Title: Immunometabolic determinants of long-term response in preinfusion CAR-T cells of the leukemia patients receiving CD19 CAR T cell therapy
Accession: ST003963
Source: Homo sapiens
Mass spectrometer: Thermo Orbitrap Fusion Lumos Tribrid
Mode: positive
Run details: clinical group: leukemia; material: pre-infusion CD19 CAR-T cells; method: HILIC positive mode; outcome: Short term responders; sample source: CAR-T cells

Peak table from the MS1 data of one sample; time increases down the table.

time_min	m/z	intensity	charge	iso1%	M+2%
5.53	122.0964	7.7e5	-	-	-
5.54	81.0446	2.3e5	-	-	-
5.54	339.0486	2.0e5	-	-	-
5.54	555.0555	2.0e5	-	-	-
5.56	208.1070	1.2e5	-	-	-
5.57	553.0587	4.1e5	-	-	-
5.57	551.0617	3.6e5	-	-	-
5.57	712.0678	2.7e5	-	-	-
5.57	178.2830	2.3e5	-	-	-
5.57	550.0631	1.7e5	-	-	-
5.57	425.9314	1.5e5	-	-	-
5.57	607.0604	1.2e5	1	62	59
5.57	606.0620	1.1e5	-	-	-
5.57	341.0455	9.8e4	-	-	-
5.57	445.0551	9.8e4	-	-	-
5.57	718.0587	9.7e4	-	-	-
5.58	177.0435	7.4e5	-	-	-
5.58	179.0406	7.2e5	-	-	-
5.58	338.0503	6.8e5	-	-	-
5.58	285.0471	6.5e5	-	-	-
5.58	340.0473	6.0e5	-	-	-
5.58	719.0577	5.7e5	-	-	-
5.58	287.0441	4.7e5	-	-	-
5.58	552.0602	4.1e5	-	-	-
5.58	283.0500	4.1e5	-	-	-
5.58	554.0569	3.4e5	-	-	-
5.58	714.0648	3.3e5	-	-	-
5.58	181.0377	2.5e5	-	-	-
5.58	342.0444	2.3e5	-	-	-
5.58	446.0538	2.3e5	1	32	-
5.58	499.0569	2.0e5	-	-	-
5.58	393.0506	1.8e5	-	-	-
5.58	501.0540	1.6e5	-	-	-
5.58	497.0599	1.5e5	-	-	-
5.58	605.0631	1.5e5	-	-	-
5.58	289.0412	1.5e5	-	-	-
5.58	710.0705	1.5e5	-	-	-
5.58	556.0539	1.3e5	-	-	-
5.58	472.5554	1.2e5	1	46	-
5.58	337.0517	9.9e4	-	-	-
5.58	311.5488	9.2e4	-	-	-
5.59	104.1123	3.7e5	-	-	-
5.59	121.0841	3.4e5	-	-	-
5.59	207.1128	1.9e5	-	-	-
5.59	134.1174	1.1e5	-	-	-
5.60	104.1105	1.2e6	-	-	-
5.60	178.2862	1.4e5	-	-	-
5.60	209.1134	1.2e5	-	-	-
5.61	156.1131	3.7e5	-	-	-
5.61	170.1287	2.3e5	-	-	-
5.61	120.0807	1.8e5	-	-	-
5.62	96.0443	3.0e5	-	-	-
5.62	95.0603	2.6e5	-	-	-
5.63	97.0759	3.6e5	-	-	-
5.64	130.1589	7.8e5	-	-	-
5.64	88.0756	3.7e5	-	-	-
5.65	166.0862	1.1e5	-	-	-
5.66	152.0706	4.7e5	-	-	-
5.67	130.1590	8.2e5	-	-	-
5.68	125.1073	2.7e5	-	-	-
5.68	503.9083	1.1e5	-	-	-
5.68	182.0812	1.0e5	-	-	-
5.69	131.1178	6.7e5	-	-	-
5.69	347.9538	1.5e5	-	-	-
5.69	337.1427	5.2e5	1	15	-
5.69	137.0457	3.9e5	-	-	-
5.69	87.0916	3.1e5	-	-	-
5.69	81.0446	2.7e5	-	-	-
5.69	193.0019	2.6e5	-	-	-
5.69	207.0175	2.4e5	-	-	-
5.69	408.1799	2.1e5	1	17	-
5.69	328.1235	1.2e5	-	-	-
5.69	178.9863	1.2e5	-	-	-
5.69	506.2166	9.7e4	1	27	-
5.70	165.9909	1.4e5	-	-	-
5.70	182.1087	1.2e5	-	-	-
5.70	80.9478	1.1e5	-	-	-
5.70	432.1799	1.0e5	-	-	-
5.70	200.9682	9.4e4	-	-	-
5.70	186.9526	9.3e4	-	-	-
5.70	479.2169	9.2e4	-	-	-
5.71	176.1394	2.5e5	-	-	-
5.71	359.1246	1.5e5	-	-	-
5.71	194.9973	1.2e5	-	-	-
5.72	266.0748	1.6e5	-	-	-
5.76	117.1134	7.7e5	1	5	-
5.76	153.0902	7.0e5	1	5	33
5.76	173.0331	6.2e5	-	-	-
5.76	156.0066	3.5e5	-	-	-
5.76	175.0286	2.5e5	-	-	-
5.76	237.0474	1.9e5	-	-	-
5.76	197.0332	1.8e5	-	-	-
5.76	291.1075	1.8e5	-	-	-
5.76	529.2089	1.2e5	-	-	-
5.76	247.1200	1.2e5	-	-	-
5.76	216.0277	1.0e5	-	-	-
5.77	214.0597	2.3e5	-	-	-
5.77	95.0603	2.0e5	-	-	-
5.77	531.2063	1.9e5	1	15	65
5.77	341.1497	1.4e5	-	-	-
